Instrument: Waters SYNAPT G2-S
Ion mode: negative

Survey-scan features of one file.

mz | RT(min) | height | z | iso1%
743.3272 | 7.71 | 1.3e3 | - | -
1162.5050 | 7.73 | 6.5e3 | - | -
691.4265 | 7.73 | 3.5e3 | 1 | 54
1167.5088 | 7.73 | 2.3e3 | 1 | 73
826.3482 | 7.73 | 1.8e3 | - | -
407.1365 | 7.73 | 1.7e3 | - | -
767.3594 | 7.73 | 1.7e3 | - | -
742.3582 | 7.73 | 1.5e3 | - | -
1153.5535 | 7.73 | 1.5e3 | 1 | 61
686.3805 | 7.73 | 1.4e3 | - | -
789.3292 | 7.73 | 1.3e3 | - | -
349.2015 | 7.75 | 3.8e4 | 1 | 22
701.4286 | 7.75 | 2.4e4 | 1 | 41
663.3950 | 7.75 | 8.1e3 | 1 | 46
355.1888 | 7.75 | 5.5e3 | - | -
1164.5104 | 7.75 | 5.1e3 | 1 | 87
436.1935 | 7.75 | 5.0e3 | 1 | 20
723.4089 | 7.75 | 3.6e3 | 1 | 44
754.3366 | 7.75 | 3.2e3 | - | -
235.0967 | 7.75 | 2.5e3 | - | -
405.1359 | 7.75 | 2.5e3 | - | -
287.2006 | 7.75 | 2.3e3 | - | -
1161.5035 | 7.75 | 1.8e3 | - | -
134.8639 | 7.75 | 1.7e3 | - | -
363.1808 | 7.75 | 1.5e3 | - | -
1129.5755 | 7.75 | 1.3e3 | - | -
331.1912 | 7.76 | 1.8e4 | 1 | 21
825.3500 | 7.76 | 5.2e3 | 1 | 36
491.1352 | 7.76 | 4.3e3 | - | -
313.1743 | 7.76 | 2.2e3 | - | -
856.2832 | 7.76 | 1.9e3 | - | -
459.1366 | 7.76 | 1.4e3 | - | -
450.1440 | 7.79 | 5.4e3 | - | -
787.3971 | 7.79 | 4.9e3 | 1 | 44
805.3699 | 7.79 | 4.2e3 | 1 | 49
441.1135 | 7.79 | 3.9e3 | 1 | 39
793.4130 | 7.79 | 3.0e3 | - | -
685.3768 | 7.79 | 2.4e3 | - | -
857.2882 | 7.79 | 2.2e3 | 1 | 56
699.3956 | 7.79 | 2.0e3 | - | -
341.1976 | 7.79 | 1.7e3 | - | -
858.2889 | 7.79 | 1.6e3 | - | -
657.4423 | 7.79 | 1.5e3 | - | -
419.2050 | 7.81 | 4.9e4 | 1 | 24
451.1427 | 7.81 | 4.8e4 | 1 | 27
496.1404 | 7.81 | 3.5e4 | 1 | 26
492.1445 | 7.81 | 5.5e3 | 1 | 45
824.3446 | 7.81 | 4.6e3 | - | -
345.1702 | 7.81 | 2.6e3 | - | -
448.1420 | 7.81 | 2.5e3 | - | -
436.1785 | 7.81 | 2.4e3 | - | -
589.3023 | 7.81 | 1.8e3 | - | -
1152.5494 | 7.81 | 1.7e3 | - | -
403.2312 | 7.81 | 1.6e3 | - | -
750.3079 | 7.81 | 1.4e3 | - | -
603.3207 | 7.81 | 1.4e3 | - | -
810.2757 | 7.81 | 1.4e3 | 1 | 60
251.0952 | 7.83 | 1.2e4 | 1 | 14
481.1756 | 7.83 | 5.1e3 | 1 | 24
449.1468 | 7.83 | 4.1e3 | - | -
301.1804 | 7.83 | 3.6e3 | - | -
319.1914 | 7.83 | 3.3e3 | 1 | 23
455.1393 | 7.83 | 3.1e3 | 1 | 28
779.3447 | 7.83 | 2.9e3 | 1 | 55
409.1759 | 7.83 | 2.8e3 | - | -
841.3228 | 7.83 | 2.0e3 | 1 | 45
439.1917 | 7.83 | 1.8e3 | - | -
809.3856 | 7.83 | 1.6e3 | 1 | 66
450.1330 | 7.84 | 4.3e3 | - | -
519.1302 | 7.84 | 3.6e3 | 1 | 34
329.2328 | 7.84 | 1.5e3 | - | -
564.1289 | 7.84 | 1.5e3 | - | -
411.1722 | 7.84 | 1.3e3 | - | -
794.4155 | 7.84 | 1.2e3 | - | -
463.2319 | 7.84 | 1.2e3 | - | -
435.1772 | 7.86 | 1.0e4 | - | -
792.3336 | 7.86 | 9.0e3 | 1 | 64
441.1876 | 7.86 | 4.2e3 | - | -
546.1228 | 7.86 | 2.7e3 | 1 | 41
499.1486 | 7.86 | 2.1e3 | - | -
717.4621 | 7.86 | 1.7e3 | - | -
347.2220 | 7.86 | 1.4e3 | - | -
599.0746 | 7.86 | 1.4e3 | - | -
494.1606 | 7.86 | 1.4e3 | - | -
329.2115 | 7.86 | 1.4e3 | - | -
327.1788 | 7.86 | 1.4e3 | - | -
467.1872 | 7.88 | 9.3e3 | 1 | 25
365.2324 | 7.88 | 2.0e3 | - | -
581.1008 | 7.88 | 1.3e3 | - | -
476.0828 | 7.90 | 6.1e3 | 1 | 32
486.1112 | 7.90 | 3.9e3 | - | -
521.1300 | 7.90 | 1.5e3 | 1 | 34
517.1692 | 7.90 | 1.2e3 | - | -
487.1922 | 7.91 | 3.1e3 | 1 | 22
857.2963 | 7.91 | 1.5e3 | - | -
243.1591 | 7.93 | 1.8e3 | - | -
488.1090 | 7.93 | 1.6e3 | - | -
518.1230 | 7.93 | 1.5e3 | - | -
567.0622 | 7.93 | 1.3e3 | - | -
465.2491 | 7.93 | 1.2e3 | - | -
436.1829 | 7.95 | 1.8e3 | - | -
190.9272 | 7.95 | 1.3e3 | - | -
387.2863 | 7.96 | 7.0e3 | 1 | 23
693.5076 | 7.96 | 3.2e3 | 1 | 42
597.0727 | 7.96 | 1.6e3 | - | -
281.2476 | 7.96 | 1.3e3 | - | -
209.0846 | 7.98 | 2.4e3 | - | -
644.1969 | 7.98 | 1.7e3 | 1 | 49
146.9602 | 7.98 | 1.5e3 | - | -
383.9811 | 7.98 | 1.5e3 | - | -
503.1622 | 7.98 | 1.3e3 | - | -
174.9551 | 8.00 | 3.2e3 | - | -
223.0279 | 8.00 | 2.0e3 | - | -
146.9376 | 8.00 | 1.7e3 | - | -
487.1148 | 8.00 | 1.3e3 | 1 | 50
235.9253 | 8.02 | 5.3e3 | - | -
752.3264 | 8.02 | 2.4e3 | 1 | 67
472.1758 | 8.02 | 1.5e3 | - | -
178.9769 | 8.02 | 1.4e3 | - | -
347.1861 | 8.03 | 2.7e4 | 1 | 22
206.9717 | 8.03 | 4.1e3 | - | -
337.2034 | 8.03 | 2.5e3 | - | -
180.9720 | 8.03 | 1.9e3 | - | -
774.3210 | 8.05 | 3.8e3 | - | -
501.1210 | 8.05 | 2.1e3 | - | -
776.3225 | 8.05 | 1.9e3 | - | -
377.1599 | 8.05 | 1.4e3 | - | -
505.2799 | 8.05 | 1.2e3 | - | -
401.1952 | 8.07 | 4.3e4 | - | -
738.3466 | 8.07 | 2.8e4 | 1 | 69
723.3898 | 8.07 | 6.9e3 | 1 | 44
463.1659 | 8.07 | 4.9e3 | - | -
709.3930 | 8.07 | 4.1e3 | 1 | 49
476.1366 | 8.07 | 3.0e3 | - | -
436.1359 | 8.07 | 2.5e3 | - | -
736.3500 | 8.07 | 2.4e3 | - | -
790.3334 | 8.07 | 2.1e3 | 1 | 46
387.1558 | 8.07 | 1.9e3 | - | -
418.1673 | 8.07 | 1.6e3 | - | -
729.3906 | 8.07 | 1.6e3 | - | -
1127.4852 | 8.07 | 1.5e3 | 1 | 83
685.4348 | 8.08 | 8.2e4 | 1 | 41
707.4164 | 8.08 | 3.2e4 | 1 | 42
756.3129 | 8.08 | 8.9e3 | 1 | 75
1073.5701 | 8.08 | 7.6e3 | 1 | 70
460.0700 | 8.08 | 5.0e3 | 1 | 34
1072.5654 | 8.08 | 3.6e3 | - | -
724.3460 | 8.08 | 2.8e3 | 1 | 50
770.3542 | 8.08 | 2.8e3 | - | -
423.1038 | 8.08 | 2.7e3 | - | -
771.3474 | 8.08 | 2.6e3 | - | -
379.2131 | 8.08 | 2.6e3 | - | -
713.4271 | 8.08 | 2.3e3 | - | -
743.3254 | 8.08 | 2.2e3 | - | -
787.3659 | 8.08 | 2.1e3 | - | -
388.1330 | 8.08 | 1.8e3 | - | -
1064.6173 | 8.08 | 1.7e3 | - | -
767.3445 | 8.08 | 1.7e3 | 1 | 51
695.3977 | 8.08 | 1.7e3 | 1 | 55
762.3455 | 8.08 | 1.6e3 | 1 | 70
403.2011 | 8.08 | 1.6e3 | - | -
1048.5848 | 8.08 | 1.3e3 | - | -
682.3917 | 8.08 | 1.3e3 | - | -
1096.5553 | 8.08 | 1.2e3 | - | -
1047.5780 | 8.08 | 1.2e3 | - | -
333.2317 | 8.10 | 1.1e4 | - | -
337.1792 | 8.10 | 8.1e3 | 1 | 25
716.3414 | 8.10 | 6.9e3 | 1 | 53
207.1023 | 8.10 | 6.7e3 | - | -
383.1846 | 8.10 | 6.4e3 | 1 | 26
1109.4797 | 8.10 | 5.2e3 | 1 | 87
473.1256 | 8.10 | 5.1e3 | - | -
1108.4761 | 8.10 | 4.4e3 | - | -
1053.5659 | 8.10 | 3.7e3 | - | -
418.1842 | 8.10 | 3.7e3 | - | -
231.1022 | 8.10 | 3.1e3 | - | -
173.0963 | 8.10 | 2.7e3 | - | -
430.1326 | 8.10 | 2.6e3 | - | -
1063.5536 | 8.10 | 2.3e3 | 1 | 100
221.1179 | 8.10 | 2.1e3 | - | -
269.1913 | 8.10 | 2.0e3 | - | -
253.1959 | 8.10 | 1.8e3 | - | -
1099.5221 | 8.10 | 1.6e3 | 1 | 53
353.1531 | 8.10 | 1.5e3 | - | -
433.1007 | 8.10 | 1.5e3 | - | -
1079.5823 | 8.10 | 1.3e3 | - | -
204.1145 | 8.10 | 1.2e3 | - | -
333.2079 | 8.13 | 3.3e6 | 1 | 19
315.1970 | 8.13 | 2.6e6 | 1 | 19
667.4246 | 8.13 | 1.2e6 | 1 | 41
271.2068 | 8.13 | 5.7e5 | 1 | 18
689.4064 | 8.13 | 2.7e5 | 1 | 40
189.1280 | 8.13 | 2.4e5 | 1 | 12
720.3362 | 8.13 | 2.1e5 | 1 | 66
233.1181 | 8.13 | 1.7e5 | 1 | 14
1055.5614 | 8.13 | 5.8e4 | 1 | 59
705.3806 | 8.13 | 4.3e4 | 1 | 44
691.3831 | 8.13 | 2.6e4 | 1 | 48
1039.5908 | 8.13 | 2.4e4 | 1 | 59
235.1334 | 8.13 | 2.3e4 | 1 | 14
